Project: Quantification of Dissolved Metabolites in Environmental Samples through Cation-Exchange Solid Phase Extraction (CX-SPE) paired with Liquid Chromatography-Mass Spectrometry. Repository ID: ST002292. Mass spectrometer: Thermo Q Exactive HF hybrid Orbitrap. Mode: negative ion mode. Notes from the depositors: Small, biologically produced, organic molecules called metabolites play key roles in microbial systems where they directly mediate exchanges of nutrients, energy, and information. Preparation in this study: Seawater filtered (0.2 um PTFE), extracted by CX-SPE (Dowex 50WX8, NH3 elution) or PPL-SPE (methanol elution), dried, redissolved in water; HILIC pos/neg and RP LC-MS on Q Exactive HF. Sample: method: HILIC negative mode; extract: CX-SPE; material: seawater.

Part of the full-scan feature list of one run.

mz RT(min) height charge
283.985 1.96 5.6e4 -
122.035 1.97 2.2e5 -
410.096 1.97 2.1e5 -
100.039 1.97 1.5e5 -
237.077 1.97 1.4e5 -
193.050 1.97 1.1e5 -
111.044 1.97 1.1e5 -
125.096 1.97 7.3e4 -
161.060 1.97 6.8e4 -
306.076 1.97 6.2e4 -
213.113 1.97 4.6e4 -
311.297 1.97 3.7e4 -
134.059 1.97 3.5e4 -
220.989 1.99 2.5e5 -
155.988 1.99 2.4e5 -
421.004 1.99 1.1e5 -
61.027 1.99 1.1e5 -
260.982 1.99 1.1e5 -
306.086 1.99 1.0e5 -
120.045 1.99 9.3e4 -
388.052 1.99 8.0e4 -
149.024 1.99 6.8e4 -
285.271 1.99 5.0e4 -
159.030 1.99 4.2e4 -
92.026 1.99 3.9e4 -
148.070 2.00 2.8e5 -
129.055 2.00 2.0e5 -
372.973 2.00 1.4e5 -
220.976 2.00 8.4e4 -
169.834 2.00 8.0e4 -
153.006 2.00 7.2e4 -
199.737 2.00 5.3e4 -
198.280 2.00 5.1e4 -
61.008 2.00 4.3e4 -
257.240 2.00 3.7e4 -
159.102 2.02 2.1e5 -
167.836 2.02 7.7e4 -
157.012 2.02 6.0e4 -
158.090 2.02 5.9e4 -
288.059 2.02 4.8e4 -
125.024 2.02 4.1e4 -
392.997 2.02 3.6e4 -
61.002 2.03 2.1e5 -
229.018 2.03 9.0e4 -
150.049 2.03 7.8e4 -
152.071 2.03 6.3e4 -
181.051 2.03 4.7e4 -
126.904 2.03 4.7e4 -
227.186 2.05 6.3e4 -
181.025 2.05 4.0e4 -
215.997 2.06 9.4e4 -
172.991 2.06 9.2e4 -
250.145 2.06 3.6e4 -
186.113 2.08 2.9e5 -
239.002 2.08 2.1e5 -
226.010 2.08 1.4e5 -
164.035 2.08 1.2e5 -
150.001 2.08 1.1e5 -
169.066 2.08 9.0e4 -
112.039 2.08 7.2e4 -
211.007 2.08 5.7e4 -
169.052 2.08 5.0e4 -
97.028 2.08 4.8e4 -
178.054 2.08 4.5e4 -
328.156 2.08 4.3e4 -
133.086 2.08 4.1e4 -
146.965 2.08 4.1e4 -
162.959 2.08 3.8e4 -
131.071 2.10 2.0e5 -
214.145 2.10 1.1e5 -
228.034 2.10 1.1e5 -
196.025 2.10 9.0e4 -
122.024 2.10 4.3e4 -
137.060 2.10 4.2e4 -
261.114 2.10 3.7e4 -
168.103 2.11 2.1e5 -
163.039 2.11 1.4e5 -
196.007 2.11 1.3e5 -
396.080 2.11 3.7e4 -
185.991 2.13 9.8e4 -
269.970 2.13 7.6e4 -
271.192 2.13 7.4e4 -
163.043 2.13 5.4e4 -
174.056 2.13 3.8e4 -
82.960 2.13 3.6e4 -
135.091 2.14 2.3e5 -
88.003 2.14 4.1e4 -
160.076 2.14 3.5e4 -
213.023 2.16 1.8e5 -
218.050 2.16 5.7e4 -
149.024 2.18 2.1e5 -
136.016 2.18 1.4e5 -
174.108 2.18 4.5e4 -
135.035 2.18 3.9e4 -
167.034 2.18 3.8e4 -
151.092 2.19 1.4e5 -
100.960 2.19 8.7e4 -
238.128 2.19 8.3e4 -
221.045 2.19 7.6e4 -
159.045 2.19 5.6e4 -
